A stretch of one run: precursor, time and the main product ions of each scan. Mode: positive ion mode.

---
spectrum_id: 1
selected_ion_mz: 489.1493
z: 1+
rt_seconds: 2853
moz: [105.041, 411.100, 419.067, 74.037, 123.075, 400.773, 148.988, 401.202, 418.712, 428.834, 75.075, 385.314, 90.973, 95.057]
intensity: [100, 58, 43, 40, 37, 30, 21, 20, 18, 17, 17, 16, 14, 13]

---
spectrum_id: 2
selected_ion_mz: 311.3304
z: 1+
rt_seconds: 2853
moz: [239.049, 221.147, 225.003, 73.003, 90.956, 56.920, 83.098, 226.835, 227.187, 69.091, 85.047, 101.079, 109.081, 149.115]
intensity: [100, 88, 39, 21, 19, 10, 6, 5, 4, 3, 3, 2, 2, 2]

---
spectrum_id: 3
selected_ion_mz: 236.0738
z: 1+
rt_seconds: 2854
moz: [219.076, 56.956, 180.082, 95.038, 140.995, 102.141, 179.016, 104.034, 57.994, 58.968, 190.048, 77.067, 194.172, 176.156]
intensity: [100, 75, 69, 57, 52, 29, 22, 19, 15, 12, 11, 10, 8, 7]

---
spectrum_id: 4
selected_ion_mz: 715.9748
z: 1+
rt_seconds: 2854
moz: [511.010, 426.846, 384.796, 468.826, 578.979, 399.815, 542.909, 356.721, 483.892, 514.773, 605.852, 606.184, 592.061, 441.666]
intensity: [100, 91, 87, 79, 65, 43, 39, 36, 31, 30, 24, 19, 18, 18]

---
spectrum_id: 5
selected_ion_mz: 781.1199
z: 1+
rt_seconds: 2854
moz: [552.030, 524.889, 583.869, 509.952, 598.413, 722.430, 146.864, 598.841, 584.192, 439.840, 514.953, 383.904, 184.183, 563.265]
intensity: [100, 37, 34, 26, 26, 21, 21, 17, 15, 15, 14, 14, 14, 12]

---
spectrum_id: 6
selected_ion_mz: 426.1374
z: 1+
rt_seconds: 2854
moz: [355.797, 383.780, 228.997, 271.111, 101.034, 369.682, 409.229, 73.928, 357.895, 408.295, 354.747, 348.955, 102.044, 398.070]
intensity: [100, 37, 23, 19, 14, 7, 6, 5, 4, 4, 4, 4, 4, 3]

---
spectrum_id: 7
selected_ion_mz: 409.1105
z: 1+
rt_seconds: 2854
moz: [271.080, 228.998, 83.094, 69.010, 356.740, 121.111, 102.046, 111.005, 96.960, 356.235, 354.652, 56.936, 58.994, 353.130]
intensity: [100, 81, 13, 12, 12, 11, 8, 8, 8, 8, 7, 7, 7, 7]

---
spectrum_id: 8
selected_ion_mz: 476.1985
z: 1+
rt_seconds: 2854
moz: [142.149, 298.166, 372.069, 226.970, 300.003, 149.040, 301.995, 300.949, 371.084, 284.738, 224.054, 297.195, 239.889, 166.954]
intensity: [100, 60, 60, 44, 43, 40, 38, 37, 36, 36, 35, 35, 35, 33]

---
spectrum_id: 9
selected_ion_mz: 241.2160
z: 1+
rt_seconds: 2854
moz: [57.002, 69.096, 54.938, 222.953, 82.954, 102.079, 105.073, 95.025, 85.031, 97.041, 111.139, 71.039, 121.075, 199.080]
intensity: [100, 92, 67, 65, 63, 61, 59, 56, 50, 45, 42, 36, 33, 33]

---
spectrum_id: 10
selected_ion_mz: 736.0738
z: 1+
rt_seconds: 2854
moz: [102.092, 551.973, 88.027, 383.707, 525.106, 509.889, 620.621, 482.716, 621.019, 657.695, 658.186, 497.101, 467.789, 483.704]
intensity: [100, 16, 15, 12, 8, 8, 8, 7, 7, 7, 6, 6, 5, 5]

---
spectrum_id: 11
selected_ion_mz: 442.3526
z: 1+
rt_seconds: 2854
moz: [88.045, 442.356, 102.061, 58.950, 100.022, 372.891, 353.073, 400.741, 59.939, 382.448, 73.906, 356.945, 115.063, 313.222]
intensity: [100, 34, 24, 23, 10, 9, 8, 8, 8, 7, 6, 6, 6, 6]

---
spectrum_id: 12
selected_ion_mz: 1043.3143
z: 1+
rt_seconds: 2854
moz: [552.948, 426.693, 468.914, 356.803, 384.692, 510.915, 525.927, 483.781, 585.151, 557.744, 383.668, 698.970, 355.101, 527.178]
intensity: [100, 84, 65, 62, 61, 56, 41, 37, 28, 24, 22, 18, 18, 16]

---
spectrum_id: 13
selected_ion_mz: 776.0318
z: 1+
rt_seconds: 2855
moz: [510.943, 542.887, 384.824, 468.861, 514.928, 716.086, 426.828, 484.008, 605.996, 578.869, 591.883, 399.889, 356.684, 526.953]
intensity: [100, 79, 67, 65, 61, 57, 53, 45, 37, 35, 32, 29, 29, 26]

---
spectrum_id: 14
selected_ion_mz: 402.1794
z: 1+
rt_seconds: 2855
moz: [296.075, 226.092, 99.022, 224.971, 240.071, 239.139, 222.082, 300.056, 221.018, 149.084, 100.082, 295.159, 314.160, 299.031]
intensity: [100, 98, 72, 64, 58, 53, 49, 36, 34, 33, 32, 27, 25, 23]

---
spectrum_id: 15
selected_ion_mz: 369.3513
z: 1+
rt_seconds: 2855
moz: [128.999, 111.069, 284.963, 101.016, 147.043, 91.061, 73.042, 357.746, 70.988, 57.013, 355.066, 300.998, 149.030, 268.922]
intensity: [100, 79, 58, 53, 50, 37, 35, 31, 24, 23, 18, 12, 11, 11]

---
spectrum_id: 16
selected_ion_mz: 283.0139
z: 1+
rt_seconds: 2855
moz: [141.978, 88.053, 54.911, 56.930, 83.047, 211.066, 69.038, 71.034, 142.902, 97.075]
intensity: [100, 36, 10, 3, 2, 2, 2, 1, 1, 1]

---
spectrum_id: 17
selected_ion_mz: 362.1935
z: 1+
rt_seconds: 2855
moz: [88.055, 102.077, 334.123, 327.187, 99.093, 56.933, 128.974, 283.101, 180.793, 316.057, 277.309, 141.860, 174.913, 288.108]
intensity: [100, 72, 55, 43, 32, 30, 25, 23, 20, 19, 18, 17, 17, 17]

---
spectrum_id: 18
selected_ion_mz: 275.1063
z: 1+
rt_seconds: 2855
moz: [105.108, 196.968, 257.215, 95.123, 56.955, 109.091, 133.129, 149.087, 219.252, 158.967, 137.096, 123.060, 214.990, 135.064]
intensity: [100, 44, 24, 14, 14, 13, 12, 12, 11, 9, 9, 9, 9, 8]

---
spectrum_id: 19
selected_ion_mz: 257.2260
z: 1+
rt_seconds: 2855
moz: [56.963, 95.039, 183.172, 69.006, 141.904, 97.059, 70.983, 81.112, 137.084, 83.066, 201.051, 85.025, 55.002, 135.062]
intensity: [100, 62, 44, 41, 35, 28, 25, 25, 23, 22, 22, 22, 22, 22]

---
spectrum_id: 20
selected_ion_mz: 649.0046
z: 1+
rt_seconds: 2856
moz: [356.659, 549.155, 440.843, 548.801, 464.732, 440.064, 483.106, 398.709, 399.075, 522.071, 539.125, 481.768, 507.056, 581.197]
intensity: [100, 90, 86, 86, 79, 62, 50, 46, 45, 43, 37, 34, 28, 27]

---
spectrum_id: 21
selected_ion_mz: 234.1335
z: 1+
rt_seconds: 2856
moz: [217.114, 173.001, 155.092, 111.047, 54.905, 71.036, 199.060, 56.933, 101.024, 129.032, 83.058, 89.013, 99.073, 117.082]
intensity: [100, 93, 74, 66, 19, 19, 17, 15, 14, 13, 11, 11, 9, 8]

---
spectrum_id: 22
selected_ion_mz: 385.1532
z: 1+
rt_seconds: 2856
moz: [226.985, 225.081, 241.124, 223.055, 358.763, 220.997, 238.958, 148.976, 226.004, 166.976, 72.942, 300.987, 298.959, 91.035]
intensity: [100, 44, 36, 35, 35, 25, 24, 22, 22, 21, 20, 20, 19, 17]

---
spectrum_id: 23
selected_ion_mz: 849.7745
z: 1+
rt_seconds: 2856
moz: [550.486, 576.494, 552.524, 578.438, 549.504, 575.525, 577.491, 95.045, 183.983, 666.715, 551.558, 604.585, 265.203, 164.959]
intensity: [100, 84, 60, 49, 49, 37, 30, 18, 17, 16, 16, 15, 13, 13]

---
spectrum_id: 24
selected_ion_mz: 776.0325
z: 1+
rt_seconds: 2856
moz: [512.831, 718.012, 516.931, 102.110, 607.972, 443.725, 581.001, 471.043, 428.762, 544.753, 566.889, 593.849, 528.954, 513.329]
intensity: [100, 90, 74, 72, 67, 66, 61, 48, 46, 44, 43, 43, 42, 39]

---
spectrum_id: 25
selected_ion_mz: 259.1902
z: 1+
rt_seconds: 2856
moz: [147.031, 123.015, 100.913, 129.110, 95.131, 111.042, 217.136, 56.985, 175.149, 69.037, 189.219, 55.008, 201.116, 149.124]
intensity: [100, 82, 78, 75, 71, 68, 62, 61, 55, 51, 47, 45, 44, 43]

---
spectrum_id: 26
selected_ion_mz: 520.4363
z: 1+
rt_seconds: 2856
moz: [102.101, 184.011, 88.014, 264.168, 299.005, 158.911, 383.163, 502.201, 226.015, 74.101, 224.112, 85.878, 407.050, 211.046]
intensity: [100, 41, 16, 8, 7, 5, 5, 4, 4, 3, 3, 3, 2, 2]

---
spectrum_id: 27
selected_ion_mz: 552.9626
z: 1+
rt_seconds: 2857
moz: [384.730, 426.735, 468.898, 356.840, 510.984, 240.001, 222.193, 425.785, 398.820, 468.346, 221.181, 239.067, 241.025, 226.019]
intensity: [100, 64, 40, 28, 16, 3, 3, 3, 2, 2, 2, 2, 2, 2]

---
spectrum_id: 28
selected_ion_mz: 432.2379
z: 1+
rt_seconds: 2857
moz: [119.104, 135.018, 362.092, 73.887, 99.013, 68.946, 82.973, 102.031, 346.045, 414.128, 73.005, 90.997, 417.921, 56.966]
intensity: [100, 58, 17, 13, 12, 8, 8, 7, 7, 6, 6, 5, 5, 4]

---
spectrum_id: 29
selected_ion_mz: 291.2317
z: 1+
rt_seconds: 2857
moz: [120.983, 56.901, 197.119, 123.028, 249.111, 105.015, 59.008, 97.026, 175.023, 69.062, 255.105, 273.058, 83.118, 213.033]
intensity: [100, 98, 37, 26, 25, 25, 22, 19, 17, 15, 15, 14, 14, 14]

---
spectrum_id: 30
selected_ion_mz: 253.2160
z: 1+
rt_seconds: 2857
moz: [98.924, 197.089, 57.038, 141.010, 179.082, 81.056, 96.994, 119.120, 59.027, 109.082, 69.061, 235.111, 225.143, 95.032]
intensity: [100, 95, 76, 64, 41, 39, 34, 32, 29, 29, 28, 26, 26, 24]

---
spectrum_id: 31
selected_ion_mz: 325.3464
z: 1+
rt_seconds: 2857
moz: [57.011, 83.091, 149.140, 97.001, 71.008, 109.017, 68.999, 307.203, 180.994, 95.022, 54.950, 85.114, 124.962, 264.991]
intensity: [100, 52, 49, 44, 42, 37, 36, 36, 31, 26, 25, 25, 23, 21]

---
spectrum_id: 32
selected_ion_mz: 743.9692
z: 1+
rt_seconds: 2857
moz: [620.874, 538.938, 496.855, 412.868, 454.707, 511.660, 427.679, 512.018, 525.949, 384.737, 469.668, 701.964, 483.833, 510.816]
intensity: [100, 86, 68, 54, 43, 35, 35, 35, 34, 29, 29, 17, 13, 13]

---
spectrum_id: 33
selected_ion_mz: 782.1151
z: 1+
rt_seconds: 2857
moz: [184.053, 88.117, 552.976, 584.849, 525.877, 86.077, 585.187, 511.019, 426.777, 468.815, 599.434, 356.935, 146.871, 557.928]
intensity: [100, 31, 14, 5, 5, 5, 4, 4, 3, 3, 2, 1, 1, 1]

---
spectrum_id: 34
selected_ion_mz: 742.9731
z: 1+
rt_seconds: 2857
moz: [537.906, 510.914, 619.675, 495.858, 184.057, 620.016, 426.758, 411.722, 577.638, 453.885, 468.658, 513.746, 469.215, 425.887]
intensity: [100, 81, 78, 60, 46, 42, 37, 36, 31, 30, 20, 20, 15, 14]

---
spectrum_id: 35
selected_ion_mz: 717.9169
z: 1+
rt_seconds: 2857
moz: [428.750, 470.776, 512.812, 400.798, 184.040, 523.792, 485.858, 516.745, 513.152, 356.874, 538.849, 401.772, 544.946, 498.911]
intensity: [100, 84, 74, 71, 65, 55, 54, 48, 43, 42, 35, 35, 34, 34]

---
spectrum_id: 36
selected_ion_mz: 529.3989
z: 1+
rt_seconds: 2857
moz: [184.017, 104.141, 511.494, 88.125, 145.099, 101.859, 86.109, 109.086, 346.404, 89.087, 153.169, 429.289, 418.375, 452.381]
intensity: [100, 77, 18, 9, 7, 6, 5, 4, 3, 3, 3, 2, 2, 2]

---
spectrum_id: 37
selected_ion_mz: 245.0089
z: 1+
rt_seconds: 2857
moz: [99.037, 54.956, 83.048, 118.951, 144.998, 163.001, 84.051, 216.944, 160.992, 56.929, 80.975, 97.106, 115.081, 198.943]
intensity: [100, 87, 78, 70, 53, 52, 50, 48, 40, 29, 27, 27, 22, 21]

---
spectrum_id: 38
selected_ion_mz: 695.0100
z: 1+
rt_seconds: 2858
moz: [239.061, 224.954, 221.163, 369.143, 295.176, 299.097, 555.954, 587.971, 513.901, 167.045, 226.930, 148.966, 313.155, 73.051]
intensity: [100, 69, 65, 58, 57, 52, 28, 21, 19, 18, 15, 15, 13, 12]

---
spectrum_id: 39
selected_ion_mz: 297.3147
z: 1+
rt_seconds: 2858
moz: [227.013, 224.944, 56.969, 90.965, 226.079, 54.941, 228.935, 72.991, 69.089, 81.095, 97.017, 93.116, 71.039, 282.759]
intensity: [100, 47, 39, 35, 27, 27, 21, 20, 19, 18, 18, 15, 12, 10]

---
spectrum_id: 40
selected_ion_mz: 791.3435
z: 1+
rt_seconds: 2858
moz: [184.060, 315.310, 775.227, 314.268, 102.106, 651.541, 549.325, 120.966, 141.950, 86.108, 315.966, 775.652, 774.525, 548.791]
intensity: [100, 88, 30, 28, 19, 10, 8, 8, 8, 7, 6, 6, 5, 5]

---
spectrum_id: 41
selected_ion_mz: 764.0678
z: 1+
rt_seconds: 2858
moz: [102.120, 88.052, 621.002, 709.093, 539.004, 184.099, 496.891, 511.900, 746.615, 510.906, 542.690, 617.210, 395.704, 623.974]
intensity: [100, 38, 18, 8, 6, 5, 5, 5, 5, 4, 4, 3, 3, 3]

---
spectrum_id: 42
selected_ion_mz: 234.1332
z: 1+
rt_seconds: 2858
moz: [179.023, 57.046, 95.112, 109.143, 217.159, 123.055, 101.139, 161.041, 121.152, 163.049, 219.175, 107.109, 93.063, 117.942]
intensity: [100, 96, 7, 5, 5, 5, 4, 4, 4, 4, 4, 4, 3, 3]

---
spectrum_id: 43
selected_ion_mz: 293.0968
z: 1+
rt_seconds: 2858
moz: [101.015, 123.087, 149.039, 197.141, 58.976, 57.043, 275.099, 121.053, 209.200, 68.955, 208.890, 257.271, 193.085, 83.059]
intensity: [100, 80, 21, 18, 13, 12, 8, 7, 7, 7, 6, 6, 5, 5]

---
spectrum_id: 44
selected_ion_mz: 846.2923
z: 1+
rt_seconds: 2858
moz: [295.191, 238.844, 225.078, 239.261, 369.074, 298.921, 221.128, 299.241, 356.756, 72.906, 575.515, 549.498, 693.215, 658.136]
intensity: [100, 76, 65, 64, 57, 45, 43, 35, 30, 28, 25, 21, 21, 20]

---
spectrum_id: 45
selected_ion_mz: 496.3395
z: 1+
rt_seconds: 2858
moz: [184.013, 104.117, 478.310, 440.257, 384.240, 313.196, 439.161, 86.114, 328.205, 419.307, 383.031, 283.130, 133.044, 56.964]
intensity: [100, 70, 17, 13, 8, 5, 5, 4, 4, 4, 3, 3, 3, 2]

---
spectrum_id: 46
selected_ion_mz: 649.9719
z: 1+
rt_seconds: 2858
moz: [549.850, 550.268, 465.817, 507.939, 523.018, 581.769, 424.024, 438.732, 507.558, 399.802, 539.754, 511.838, 439.039, 381.971]
intensity: [100, 72, 68, 55, 49, 46, 35, 34, 30, 24, 20, 17, 16, 15]

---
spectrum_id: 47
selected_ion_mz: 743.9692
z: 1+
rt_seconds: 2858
moz: [286.209, 622.911, 184.152, 540.839, 513.836, 498.961, 414.760, 456.736, 401.682, 527.968, 513.014, 429.973, 429.669, 541.250]
intensity: [100, 60, 42, 36, 34, 30, 27, 23, 21, 20, 19, 17, 16, 15]

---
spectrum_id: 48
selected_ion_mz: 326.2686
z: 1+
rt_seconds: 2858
moz: [241.988, 58.923, 56.990, 88.036, 71.053, 116.987, 120.984, 183.155, 284.018, 142.049, 69.000, 165.037, 94.932, 57.947]
intensity: [100, 47, 25, 20, 15, 12, 9, 8, 8, 7, 7, 7, 4, 4]

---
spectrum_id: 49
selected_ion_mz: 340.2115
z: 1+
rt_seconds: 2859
moz: [56.962, 227.168, 164.991, 59.014, 100.072, 193.108, 85.078, 248.948, 221.039, 181.975, 213.032, 97.115, 210.130, 322.142]
intensity: [100, 50, 40, 35, 34, 33, 30, 29, 28, 27, 25, 21, 21, 21]

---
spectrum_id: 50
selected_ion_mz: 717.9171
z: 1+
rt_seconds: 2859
moz: [429.835, 581.983, 427.883, 513.994, 524.876, 88.095, 471.751, 401.784, 402.876, 517.795, 385.735, 552.804, 658.972, 443.786]
intensity: [100, 97, 77, 63, 60, 58, 47, 42, 42, 40, 40, 39, 37, 36]

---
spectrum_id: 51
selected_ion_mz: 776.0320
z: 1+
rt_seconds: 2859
moz: [514.009, 608.814, 401.737, 719.140, 88.060, 581.801, 429.742, 718.787, 470.808, 546.006, 471.932, 517.717, 539.841, 428.780]
intensity: [100, 51, 39, 38, 35, 34, 34, 32, 31, 29, 26, 23, 22, 22]

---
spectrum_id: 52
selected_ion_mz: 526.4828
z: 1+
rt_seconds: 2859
moz: [100.123, 400.771, 375.799, 133.024, 89.051, 202.102, 334.810, 71.096, 327.245, 284.040, 385.198, 177.089, 509.209, 476.732]
intensity: [100, 38, 34, 29, 25, 16, 15, 13, 13, 12, 9, 8, 8, 7]

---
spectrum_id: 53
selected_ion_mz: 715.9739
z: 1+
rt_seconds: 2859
moz: [511.921, 427.819, 606.923, 580.023, 385.736, 400.785, 384.723, 426.771, 522.896, 515.777, 564.911, 510.832, 543.732, 592.872]
intensity: [100, 78, 73, 54, 53, 50, 44, 38, 36, 33, 33, 32, 30, 29]

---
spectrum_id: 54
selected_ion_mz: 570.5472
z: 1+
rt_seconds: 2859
moz: [109.087, 95.018, 89.067, 273.198, 70.996, 97.008, 123.105, 111.110, 69.042, 121.029, 272.099, 83.063, 423.906, 97.935]
intensity: [100, 96, 66, 57, 53, 52, 46, 45, 45, 44, 43, 43, 36, 36]

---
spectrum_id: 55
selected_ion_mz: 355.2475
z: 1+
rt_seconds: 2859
moz: [286.058, 73.062, 91.018, 284.847, 56.993, 74.041, 249.157, 91.994, 70.999, 83.050, 269.887, 253.075, 161.117, 165.028]
intensity: [100, 57, 57, 21, 20, 20, 17, 17, 12, 11, 11, 10, 10, 10]

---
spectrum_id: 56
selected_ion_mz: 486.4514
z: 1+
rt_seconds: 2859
moz: [59.986, 102.039, 346.364, 88.121, 59.031, 60.906, 426.283, 469.292, 386.662, 375.180, 481.956, 73.998, 301.004, 319.391]
intensity: [100, 44, 33, 32, 24, 23, 17, 17, 14, 13, 12, 12, 11, 10]

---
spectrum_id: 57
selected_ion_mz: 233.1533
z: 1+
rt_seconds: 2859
moz: [56.902, 173.046, 191.065, 214.917, 178.112, 120.965, 59.029, 105.022, 107.042, 149.137, 177.127, 215.236, 159.009, 175.208]
intensity: [100, 65, 51, 47, 45, 38, 38, 38, 34, 31, 28, 27, 27, 27]

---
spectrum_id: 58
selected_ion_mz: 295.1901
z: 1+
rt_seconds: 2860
moz: [225.059, 72.990, 91.042, 227.056, 56.995, 221.101, 228.955, 249.098, 161.094, 133.104, 277.178, 231.178, 58.891, 137.115]
intensity: [100, 24, 23, 16, 8, 4, 2, 2, 2, 2, 2, 2, 1, 1]

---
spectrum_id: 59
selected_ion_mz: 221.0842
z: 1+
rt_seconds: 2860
moz: [148.949, 90.989, 73.020, 93.001, 75.094, 209.045, 57.015, 176.964, 121.072, 44.902, 109.081, 135.073, 205.143, 73.961]
intensity: [100, 19, 18, 12, 9, 7, 6, 6, 5, 4, 4, 3, 3, 3]

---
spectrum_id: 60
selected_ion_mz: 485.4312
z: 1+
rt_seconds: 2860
moz: [58.931, 102.088, 202.178, 373.810, 467.528, 402.018, 285.158, 284.251, 183.937, 384.870, 375.875, 357.996, 373.331, 356.014]
intensity: [100, 67, 14, 11, 8, 7, 7, 6, 6, 6, 5, 5, 5, 5]

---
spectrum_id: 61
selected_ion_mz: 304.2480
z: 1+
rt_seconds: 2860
moz: [111.153, 69.010, 113.091, 99.029, 199.158, 88.089, 81.116, 215.009, 287.044, 258.105, 89.038, 83.001, 70.943, 109.149]
intensity: [100, 51, 24, 15, 12, 8, 7, 6, 5, 5, 4, 4, 4, 4]

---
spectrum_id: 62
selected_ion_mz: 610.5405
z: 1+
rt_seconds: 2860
moz: [355.029, 284.877, 575.698, 102.119, 298.864, 239.134, 220.986, 313.302, 73.091, 592.621, 339.228, 91.049, 419.003, 149.067]
intensity: [100, 29, 19, 19, 18, 17, 14, 14, 13, 12, 10, 10, 8, 6]

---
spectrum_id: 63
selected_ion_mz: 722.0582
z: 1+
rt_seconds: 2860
moz: [88.054, 147.028, 554.693, 386.713, 428.795, 528.043, 583.651, 548.083, 512.739, 440.714, 538.351, 526.606, 572.173, 121.139]
intensity: [100, 20, 17, 17, 14, 13, 11, 10, 10, 9, 9, 9, 9, 8]

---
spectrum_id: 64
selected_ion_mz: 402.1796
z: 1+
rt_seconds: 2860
moz: [228.057, 71.082, 148.981, 226.069, 224.952, 297.141, 241.110, 224.175, 241.937, 56.913, 227.103, 298.027, 223.154, 239.760]
intensity: [100, 78, 74, 72, 56, 54, 49, 48, 44, 41, 36, 33, 28, 26]

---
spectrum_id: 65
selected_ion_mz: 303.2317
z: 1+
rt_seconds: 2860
moz: [303.229, 99.032, 285.240, 99.996, 121.051, 149.125, 95.087, 56.950, 88.037, 93.096, 109.068, 123.070, 85.110, 134.958]
intensity: [100, 78, 33, 30, 26, 26, 22, 20, 19, 16, 15, 15, 13, 13]

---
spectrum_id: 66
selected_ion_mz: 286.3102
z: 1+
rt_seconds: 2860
moz: [56.943, 70.978, 125.138, 84.983, 80.941, 98.933, 123.038, 141.988, 153.109, 69.010, 54.931, 93.040, 97.099, 241.141]
intensity: [100, 59, 46, 46, 39, 29, 25, 24, 23, 22, 22, 20, 19, 18]

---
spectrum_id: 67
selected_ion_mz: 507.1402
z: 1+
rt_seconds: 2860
moz: [381.692, 122.987, 353.914, 423.681, 382.399, 382.980, 367.886, 465.735, 124.086, 412.156, 102.063, 74.044, 415.213, 84.933]
intensity: [100, 55, 25, 25, 11, 11, 10, 10, 10, 10, 8, 8, 7, 7]

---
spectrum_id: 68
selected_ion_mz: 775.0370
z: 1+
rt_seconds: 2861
moz: [315.359, 314.383, 509.955, 467.820, 425.908, 541.897, 383.802, 513.889, 715.095, 605.037, 314.969, 551.917, 440.932, 398.795]
intensity: [100, 61, 46, 28, 26, 26, 17, 17, 17, 15, 13, 12, 7, 7]

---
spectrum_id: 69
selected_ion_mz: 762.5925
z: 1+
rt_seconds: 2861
moz: [184.063, 185.064, 186.045, 86.122, 87.024, 301.179, 675.959, 445.869, 638.526, 527.036, 573.165]
intensity: [100, 24, 12, 5, 1, 1, 1, 1, 1, 1, 1]

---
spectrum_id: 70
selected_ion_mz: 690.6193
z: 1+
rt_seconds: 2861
moz: [369.371, 549.042, 161.135, 147.024, 183.987, 243.193, 121.066, 233.112, 189.155, 102.119, 521.881, 630.768, 259.208, 570.431]
intensity: [100, 12, 11, 10, 9, 9, 7, 6, 6, 6, 6, 5, 5, 5]

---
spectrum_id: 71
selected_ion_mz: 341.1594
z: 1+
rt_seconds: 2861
moz: [91.066, 73.027, 99.052, 324.904, 57.008, 70.963, 325.336, 81.007, 83.114, 92.914, 97.134, 323.127, 95.061, 75.010]
intensity: [100, 86, 78, 28, 9, 8, 5, 4, 4, 3, 3, 3, 3, 3]

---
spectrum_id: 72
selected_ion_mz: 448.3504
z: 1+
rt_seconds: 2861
moz: [148.979, 150.075, 361.893, 71.046, 360.095, 361.000, 85.057, 362.212, 167.045, 56.901, 99.064, 72.931, 342.904, 88.086]
intensity: [100, 43, 30, 20, 17, 16, 16, 16, 16, 16, 12, 10, 10, 9]

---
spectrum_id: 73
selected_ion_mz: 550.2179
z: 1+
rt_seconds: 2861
moz: [384.799, 426.763, 468.879, 356.749, 510.861, 240.007, 241.039, 239.142, 241.936, 372.178, 222.015, 296.080, 221.041, 224.087]
intensity: [100, 66, 39, 36, 14, 5, 5, 5, 5, 5, 5, 4, 4, 4]

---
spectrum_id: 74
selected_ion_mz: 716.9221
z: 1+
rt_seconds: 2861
moz: [579.895, 607.018, 511.891, 543.798, 593.014, 522.720, 442.876, 385.661, 427.753, 470.009, 428.123, 384.918, 426.804, 401.806]
intensity: [100, 85, 70, 60, 57, 57, 52, 51, 40, 40, 39, 34, 34, 32]

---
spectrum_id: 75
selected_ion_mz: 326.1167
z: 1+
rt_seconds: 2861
moz: [241.900, 58.994, 56.947, 121.051, 89.070, 71.017, 117.141, 198.047, 284.212, 224.038, 209.239, 165.048, 283.871, 95.058]
intensity: [100, 40, 16, 13, 11, 8, 8, 6, 5, 5, 5, 5, 5, 5]

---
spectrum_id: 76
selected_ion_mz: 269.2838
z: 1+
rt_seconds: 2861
moz: [99.073, 54.937, 56.928, 83.099, 71.047, 81.052, 68.967, 85.040, 241.158, 95.035, 97.050, 109.074, 111.144, 125.108]
intensity: [100, 32, 13, 6, 5, 5, 5, 4, 4, 4, 4, 4, 3, 3]

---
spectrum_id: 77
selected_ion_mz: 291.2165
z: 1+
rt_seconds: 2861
moz: [121.035, 197.091, 56.927, 273.201, 95.074, 123.025, 213.065, 263.106, 118.902, 151.073, 104.881, 100.989, 230.958, 88.955]
intensity: [100, 48, 33, 19, 16, 16, 13, 12, 11, 11, 10, 10, 9, 9]

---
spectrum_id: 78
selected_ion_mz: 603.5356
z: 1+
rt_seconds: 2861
moz: [81.106, 265.106, 97.051, 69.012, 135.178, 66.990, 121.095, 83.008, 102.058, 413.944, 357.756, 455.772, 123.133, 428.875]
intensity: [100, 70, 66, 54, 52, 50, 49, 47, 32, 30, 29, 28, 27, 27]

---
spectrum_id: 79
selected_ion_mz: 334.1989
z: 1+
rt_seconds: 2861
moz: [149.008, 88.124, 240.967, 85.071, 56.973, 317.373, 291.318, 289.048, 121.062, 123.106, 143.125, 204.958, 316.850, 101.024]
intensity: [100, 53, 21, 20, 19, 17, 11, 10, 9, 8, 8, 8, 8, 6]

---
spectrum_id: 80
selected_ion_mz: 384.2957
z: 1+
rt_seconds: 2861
moz: [58.955, 356.783, 117.115, 88.017, 56.971, 367.348, 129.094, 338.291, 213.987, 213.014, 324.197, 321.086, 97.016, 342.121]
intensity: [100, 90, 27, 24, 21, 19, 15, 15, 14, 13, 13, 12, 12, 12]

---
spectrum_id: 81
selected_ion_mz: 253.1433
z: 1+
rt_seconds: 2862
moz: [98.980, 57.007, 197.030, 141.042, 95.111, 229.071, 68.988, 179.075, 235.084, 123.135, 225.086, 55.008, 107.082, 71.008]
intensity: [100, 99, 90, 81, 65, 51, 46, 42, 31, 24, 24, 23, 23, 21]

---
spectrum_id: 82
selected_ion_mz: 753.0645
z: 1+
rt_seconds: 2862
moz: [184.076, 88.062, 101.944, 162.934, 525.896, 362.342, 426.808, 207.215, 479.030, 554.478, 584.752, 378.913, 369.319, 395.362]
intensity: [100, 42, 15, 8, 7, 7, 6, 6, 6, 6, 6, 5, 5, 5]

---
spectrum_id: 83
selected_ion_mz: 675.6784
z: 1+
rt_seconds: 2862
moz: [369.325, 552.006, 509.921, 467.957, 383.773, 524.879, 425.763, 184.068, 355.722, 399.009, 440.781, 482.677, 147.095, 161.042]
intensity: [100, 64, 48, 43, 42, 31, 25, 24, 18, 15, 12, 8, 7, 7]

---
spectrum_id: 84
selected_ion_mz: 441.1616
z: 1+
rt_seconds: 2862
moz: [99.021, 352.161, 356.811, 102.029, 370.861, 381.438, 423.407, 354.677, 158.974, 265.138, 57.041, 356.350, 398.765, 181.121]
intensity: [100, 46, 18, 9, 4, 4, 3, 3, 3, 3, 3, 3, 3, 2]

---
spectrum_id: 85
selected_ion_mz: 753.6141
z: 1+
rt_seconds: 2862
moz: [183.985, 185.011, 186.051, 570.631, 482.366, 511.168, 551.080, 285.259, 109.109, 572.601, 595.465, 481.688, 696.364, 550.702]
intensity: [100, 27, 14, 4, 3, 2, 2, 1, 1, 1, 1, 1, 1, 1]

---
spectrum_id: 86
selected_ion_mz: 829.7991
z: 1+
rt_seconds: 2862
moz: [570.582, 523.451, 184.015, 225.178, 121.051, 299.084, 71.016, 570.169, 95.001, 272.251, 81.082, 524.482, 571.299, 341.222]
intensity: [100, 35, 28, 10, 6, 6, 3, 3, 3, 3, 3, 3, 3, 3]

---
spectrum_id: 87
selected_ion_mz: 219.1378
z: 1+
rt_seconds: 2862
moz: [156.030, 111.990, 174.131, 101.102, 55.015, 154.918, 82.952, 45.002, 84.109, 128.978, 159.933, 102.044, 89.033, 200.124]
intensity: [100, 69, 53, 43, 40, 36, 33, 33, 31, 25, 19, 18, 18, 16]

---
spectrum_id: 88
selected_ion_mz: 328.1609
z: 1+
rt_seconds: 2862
moz: [239.065, 221.100, 225.066, 99.055, 91.003, 73.006, 227.024, 233.980, 153.003, 56.889, 251.932, 309.999, 111.128, 229.265]
intensity: [100, 72, 34, 12, 9, 9, 6, 6, 5, 5, 5, 5, 4, 4]

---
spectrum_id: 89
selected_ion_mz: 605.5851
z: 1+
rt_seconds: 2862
moz: [299.264, 346.368, 570.619, 81.090, 95.108, 83.077, 71.090, 66.983, 265.193, 121.097, 68.985, 97.082, 267.152, 111.141]
intensity: [100, 90, 78, 21, 19, 18, 16, 16, 16, 15, 14, 14, 13, 12]

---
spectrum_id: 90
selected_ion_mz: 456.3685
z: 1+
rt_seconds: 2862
moz: [74.027, 88.105, 231.261, 85.100, 56.916, 164.969, 306.273, 356.913, 99.036, 396.855, 232.165, 216.001, 71.105, 82.987]
intensity: [100, 88, 59, 56, 40, 35, 32, 32, 22, 21, 20, 20, 20, 19]

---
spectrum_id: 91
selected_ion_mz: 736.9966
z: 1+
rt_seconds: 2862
moz: [510.812, 552.905, 468.678, 88.079, 658.835, 585.027, 525.883, 426.845, 483.669, 659.138, 356.683, 384.899, 553.334, 103.129]
intensity: [100, 97, 76, 66, 58, 47, 46, 44, 43, 36, 34, 28, 28, 27]

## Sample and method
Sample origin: Homo sapiens
MS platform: Orbitrap Eclipse
Method: MS/MS in quadrupole linear ion trap
Material: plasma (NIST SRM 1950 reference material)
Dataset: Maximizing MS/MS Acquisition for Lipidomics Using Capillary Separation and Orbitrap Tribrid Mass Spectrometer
